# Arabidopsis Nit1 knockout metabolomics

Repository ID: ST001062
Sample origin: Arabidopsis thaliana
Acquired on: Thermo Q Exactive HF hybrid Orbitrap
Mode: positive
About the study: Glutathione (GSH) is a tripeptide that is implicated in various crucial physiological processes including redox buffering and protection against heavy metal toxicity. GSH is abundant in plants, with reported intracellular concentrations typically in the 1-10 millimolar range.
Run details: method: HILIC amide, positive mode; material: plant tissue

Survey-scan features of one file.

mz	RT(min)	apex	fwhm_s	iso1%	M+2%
114.0551	3.01	1.9e6	4	-	-
284.1132	3.01	1.7e6	3	16	-
223.1331	3.01	1.7e6	5	15	-
145.0524	3.01	1.6e6	2	-	-
210.1570	3.01	1.5e6	5	-	-
143.0817	3.01	1.4e6	5	-	-
165.0912	3.01	1.2e6	6	-	-
161.0922	3.01	1.2e6	5	-	-
117.0574	3.01	1.2e6	2	-	-
137.0962	3.01	1.1e6	5	-	-
149.1173	3.01	1.1e6	3	-	-
97.0762	3.02	2.2e6	7	-	-
180.1021	3.03	3.0e6	2	-	-
128.1071	3.03	1.2e6	2	-	-
148.1140	3.04	1.3e6	2	-	-
103.8161	3.06	7.7e6	1	-	-
104.3990	3.06	7.7e6	1	-	-
102.8211	3.06	5.5e6	4	-	-
105.4167	3.06	5.2e6	4	-	-
279.2591	3.06	3.5e6	2	-	-
103.2201	3.06	1.3e6	2	-	-
436.2981	3.07	2.6e6	2	-	-
67.5491	3.07	2.6e6	3	-	-
602.3933	3.07	2.2e6	2	-	-
67.5502	3.07	1.6e6	3	-	-
103.8143	3.07	5.2e6	1	-	-
104.4008	3.07	5.0e6	1	-	-
416.4232	3.07	3.4e6	5	-	-
416.4425	3.08	3.2e6	4	-	-
108.1321	3.09	1.3e6	4	-	-
104.1271	3.12	5.3e6	3	-	-
148.1141	3.12	1.2e6	2	-	-
103.0579	3.13	6.2e6	2	-	-
141.0005	3.13	1.7e6	4	-	-
180.0868	3.15	5.4e6	6	-	-
103.8163	3.15	1.4e6	3	-	-
100.0758	3.15	9.1e6	20	-	-
286.2744	3.15	5.5e6	2	19	-
86.0966	3.15	3.4e6	2	-	-
310.1500	3.15	2.8e6	5	-	-
208.1367	3.15	1.7e6	3	-	-
163.0755	3.15	1.5e6	4	-	-
268.2639	3.15	1.3e6	2	-	-
85.0285	3.16	3.8e6	3	-	-
144.1133	3.16	1.8e6	3	-	-
369.1185	3.17	4.5e6	5	-	-
373.1286	3.17	2.7e6	6	24	-
242.0872	3.17	2.2e6	10	-	-
119.0527	3.17	2.1e6	3	-	-
302.1239	3.17	2.0e6	7	-	-
130.0653	3.17	1.9e6	4	-	-
296.1707	3.17	1.9e6	8	-	-
426.1761	3.17	1.7e6	6	-	-
245.1000	3.17	1.5e6	4	-	-
192.0869	3.17	1.4e6	8	-	-
456.1868	3.17	1.2e6	2	-	-
284.1133	3.17	1.1e6	4	-	-
355.0720	3.17	1.1e6	7	-	-
758.5689	3.17	1.1e6	8	55	-
175.0603	3.18	7.7e6	5	9	-
99.0918	3.18	3.1e6	3	-	-
97.0286	3.18	2.5e6	7	-	-
223.1330	3.18	1.9e6	8	-	-
756.5541	3.18	1.4e6	11	54	-
223.1179	3.19	7.1e6	11	8	-
145.0497	3.19	5.7e6	9	-	-
85.0285	3.19	5.6e6	3	-	-
163.0602	3.19	3.1e6	10	-	-
127.0391	3.19	3.0e6	9	-	-
210.0975	3.19	2.5e6	5	-	-
224.0768	3.19	1.8e6	11	-	-
104.1119	3.20	2.8e6	2	-	-
100.0758	3.21	9.9e6	20	5	-
354.0681	3.21	8.8e6	8	-	-
174.1028	3.21	5.6e6	2	12	-
88.0758	3.21	4.1e6	6	-	-
204.0870	3.21	3.0e6	7	9	-
486.3067	3.21	2.2e6	3	30	-
114.1027	3.21	1.4e6	2	-	-
508.2183	3.21	1.3e6	7	-	-
172.0606	3.21	1.3e6	7	-	-
196.0971	3.21	1.2e6	3	-	-
83.0856	3.22	1.7e6	3	-	-
454.2078	3.22	1.4e6	3	23	-
486.2339	3.23	1.7e6	3	21	-
85.0285	3.25	5.1e6	5	6	-
83.0605	3.25	1.8e6	4	-	-
130.0500	3.25	8.2e6	14	-	-
191.1432	3.25	5.5e6	9	14	-
227.1643	3.25	5.3e6	8	12	-
129.1023	3.25	4.4e6	5	-	-
305.1499	3.25	4.2e6	23	-	-
418.2076	3.25	2.7e6	8	21	-
119.0527	3.25	2.3e6	5	-	-
200.0919	3.25	2.2e6	5	14	-
371.2068	3.25	1.8e6	10	22	-
99.0806	3.25	1.6e6	8	-	-
176.0378	3.25	1.5e6	14	-	-
366.2126	3.25	1.3e6	5	-	-
173.1326	3.25	1.1e6	6	-	-
198.0877	3.25	1.1e6	8	-	-
69.0449	3.26	1.7e6	4	-	-
105.0370	3.26	1.2e6	5	-	-
220.0981	3.29	1.2e6	6	-	-
222.1222	3.30	1.0e7	6	9	-
220.1308	3.30	6.1e6	6	-	-
220.1081	3.30	4.3e6	4	-	-
88.0758	3.30	3.4e6	3	-	-
90.0550	3.30	2.6e6	7	-	-
220.1344	3.30	2.1e6	6	-	-
220.0592	3.30	1.6e6	3	-	-
87.0442	3.30	1.2e6	5	-	-
129.1023	3.32	6.5e6	4	-	-
184.0971	3.32	4.1e6	7	11	-
221.1160	3.32	3.6e6	6	-	-
95.0857	3.32	3.1e6	13	-	-
85.0285	3.32	2.6e6	4	-	-
98.0241	3.32	1.6e6	4	-	-
85.0762	3.33	3.8e6	2	-	-
226.1520	3.33	2.8e6	14	-	-
150.0585	3.33	2.0e6	8	-	-
246.1144	3.33	1.7e6	5	-	-
133.0319	3.34	6.0e6	4	-	-
194.1214	3.34	1.4e6	3	-	-
86.0601	3.34	1.3e6	8	-	-
162.0551	3.35	5.9e6	3	-	-
225.0876	3.36	1.3e6	6	-	-
795.2321	3.36	1.2e6	9	-	-
130.0500	3.36	8.8e6	4	-	-
139.0755	3.36	3.4e6	7	11	-
157.0861	3.37	1.3e6	7	-	-
123.1169	3.38	2.4e6	9	-	-
386.1211	3.38	5.2e6	8	-	-
135.1169	3.38	4.9e6	3	-	-
425.0848	3.38	4.1e6	12	-	-
409.1109	3.38	3.8e6	12	20	-
175.0391	3.38	3.1e6	8	-	-
432.1869	3.38	2.5e6	8	-	-
147.0442	3.38	1.9e6	7	16	-
353.1922	3.38	1.9e6	7	-	-
147.1169	3.38	1.8e6	14	-	-
119.0493	3.38	1.1e6	7	-	-
387.1290	3.39	6.8e6	10	16	-
174.1126	3.39	1.5e6	9	-	-
118.0652	3.41	3.8e6	18	12	-
104.0707	3.41	1.8e6	3	-	-
88.0758	3.42	3.3e6	2	-	-
199.0966	3.42	1.9e6	6	-	-
127.0979	3.42	1.5e6	2	-	-
95.0856	3.43	9.0e6	8	7	-
135.1169	3.43	7.9e6	6	10	-
445.2549	3.43	6.3e6	9	21	-
163.1118	3.43	6.1e6	8	-	-
149.0963	3.43	6.0e6	9	11	-
161.1326	3.43	5.8e6	8	12	-
192.0768	3.43	5.6e6	4	10	-
328.1969	3.43	3.8e6	10	15	-
282.1553	3.43	3.3e6	6	-	-
432.2596	3.43	3.2e6	11	26	-
123.0805	3.43	3.0e6	9	-	-
120.0445	3.43	2.9e6	7	9	-
192.0656	3.43	2.8e6	10	12	-
119.0857	3.43	2.3e6	10	-	-
113.0598	3.43	2.2e6	9	-	-
165.1276	3.43	2.0e6	8	9	-
409.1836	3.43	2.0e6	13	-	-
111.0554	3.43	1.9e6	13	-	-
209.1175	3.43	1.9e6	15	15	-
179.1432	3.43	1.8e6	9	13	-
91.0543	3.43	1.8e6	8	-	-
181.0860	3.43	1.7e6	9	-	-
300.1081	3.43	1.5e6	5	-	-
372.1294	3.43	1.5e6	6	-	-
121.1013	3.43	1.4e6	10	-	-
127.0867	3.43	1.2e6	3	-	-
107.0856	3.43	1.1e6	8	-	-
94.0652	3.43	1.1e6	8	-	-
162.0762	3.46	1.2e6	15	-	-
163.0425	3.48	2.4e6	6	8	-
118.0652	3.50	5.8e6	8	-	-
163.0583	3.50	2.7e6	7	-	-
144.0445	3.50	2.4e6	9	-	-
324.1080	3.50	1.4e6	7	-	-
105.0700	3.50	1.3e6	13	-	-
165.0548	3.50	1.3e6	6	-	-
168.0657	3.50	1.3e6	12	-	-
343.1179	3.50	1.2e6	11	25	-
186.0764	3.50	1.1e6	7	-	-
223.1331	3.50	1.1e6	15	-	-
321.1449	3.50	1.1e6	14	-	-
373.1286	3.50	1.3e6	11	24	-
100.0758	3.51	7.4e6	7	-	-
209.1399	3.53	1.1e6	3	-	-
282.0612	3.53	1.6e6	5	-	-
249.1713	3.53	1.5e6	3	14	-
598.2501	3.54	3.6e6	8	29	-
538.2289	3.54	1.4e6	7	36	-
232.0277	3.55	3.2e6	5	9	-
241.1436	3.55	2.5e6	10	-	-
162.0551	3.58	5.8e6	4	-	-
